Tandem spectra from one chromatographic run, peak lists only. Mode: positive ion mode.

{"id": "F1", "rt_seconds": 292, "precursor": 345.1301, "peak_mz": [105.0322, 135.0412, 149.0632, 163.0748, 179.0680, 195.1369, 226.2149, 227.2174, 345.1313], "intensity": [40, 5, 7, 22, 11, 5, 100, 15, 76]}

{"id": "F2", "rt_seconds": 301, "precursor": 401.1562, "peak_mz": [125.0967, 151.1081, 155.1078, 227.1240, 399.2655, 401.1557], "intensity": [2, 3, 3, 2, 3, 100]}

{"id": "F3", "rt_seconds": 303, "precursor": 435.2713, "peak_mz": [79.0541, 111.0787, 123.0808, 124.0378, 139.0490, 139.1085, 149.0600, 234.0814, 265.1381, 333.2042, 375.2210, 405.2285, 417.2687, 419.2886, 433.2557, 435.2699], "intensity": [2, 2, 2, 2, 3, 2, 2, 2, 2, 3, 2, 2, 4, 2, 26, 100]}

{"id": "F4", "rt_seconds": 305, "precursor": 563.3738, "peak_mz": [163.0735, 353.0984, 447.2755, 505.3137, 560.3226, 561.3364, 563.3747], "intensity": [1, 1, 1, 1, 1, 4, 100]}

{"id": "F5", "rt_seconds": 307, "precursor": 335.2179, "peak_mz": [79.0548, 121.1006, 137.1304, 317.2093, 333.1672, 333.2036, 335.2161], "intensity": [15, 14, 12, 11, 16, 21, 100]}

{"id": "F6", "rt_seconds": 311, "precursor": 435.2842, "peak_mz": [107.0850, 121.0388, 123.0824, 139.0500, 140.0538, 141.1270, 157.0849, 163.0699, 165.1284, 179.0028, 223.0920, 233.0772, 335.1961, 337.2031, 393.1400, 417.2701, 432.2519, 433.2554], "intensity": [4, 15, 4, 100, 9, 9, 3, 3, 3, 3, 3, 4, 3, 4, 3, 9, 3, 42]}

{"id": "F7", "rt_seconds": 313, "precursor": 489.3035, "peak_mz": [261.1079, 317.1723, 334.1745, 429.2784, 487.3109, 489.3026], "intensity": [2, 2, 2, 2, 8, 100]}

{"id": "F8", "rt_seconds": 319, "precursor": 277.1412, "peak_mz": [79.0522, 81.0690, 93.0679, 95.0859, 105.0706, 125.0607, 159.1167, 277.1425], "intensity": [17, 31, 15, 19, 13, 17, 15, 100]}

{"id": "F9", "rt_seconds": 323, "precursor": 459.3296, "peak_mz": [105.0688, 133.1019, 163.0735, 183.0793, 285.1793, 442.2565, 457.2135, 457.2641, 457.3113, 459.3275], "intensity": [2, 3, 2, 3, 2, 2, 3, 4, 21, 100]}

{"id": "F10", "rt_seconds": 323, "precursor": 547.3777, "peak_mz": [149.0579, 155.1071, 177.1269, 195.1021, 233.1124, 249.1459, 261.1099, 307.0928, 308.0964, 337.1039, 371.2380, 431.2703, 433.2888, 487.2741, 529.3404, 545.2299, 545.3539, 547.3770], "intensity": [2, 2, 2, 2, 2, 2, 2, 22, 3, 11, 2, 5, 3, 2, 2, 3, 22, 100]}

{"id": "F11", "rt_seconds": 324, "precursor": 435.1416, "peak_mz": [139.0728, 149.0581, 175.0719, 249.1449, 291.1645, 351.0906, 351.1779, 375.2437, 432.2479, 433.1794, 433.2185, 433.2566, 435.1431], "intensity": [4, 7, 5, 14, 4, 6, 6, 6, 8, 6, 6, 40, 100]}

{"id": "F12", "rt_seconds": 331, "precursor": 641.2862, "peak_mz": [171.1017, 227.0597, 227.1283, 228.1294, 245.0702, 263.0776, 301.0940, 397.1523, 437.1946, 438.1972, 440.3203, 453.1814, 454.1867, 471.1899, 638.4225, 639.3497, 639.4025, 641.2870], "intensity": [6, 35, 66, 8, 20, 6, 11, 15, 44, 22, 7, 97, 22, 25, 8, 9, 11, 100]}

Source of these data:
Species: Homo sapiens
Acquired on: maXis
Preparation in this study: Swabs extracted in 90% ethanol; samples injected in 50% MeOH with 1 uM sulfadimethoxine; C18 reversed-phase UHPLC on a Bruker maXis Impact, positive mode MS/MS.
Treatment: after probiotic supplement
Clinical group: pregnant
Material: rectal swab
Method: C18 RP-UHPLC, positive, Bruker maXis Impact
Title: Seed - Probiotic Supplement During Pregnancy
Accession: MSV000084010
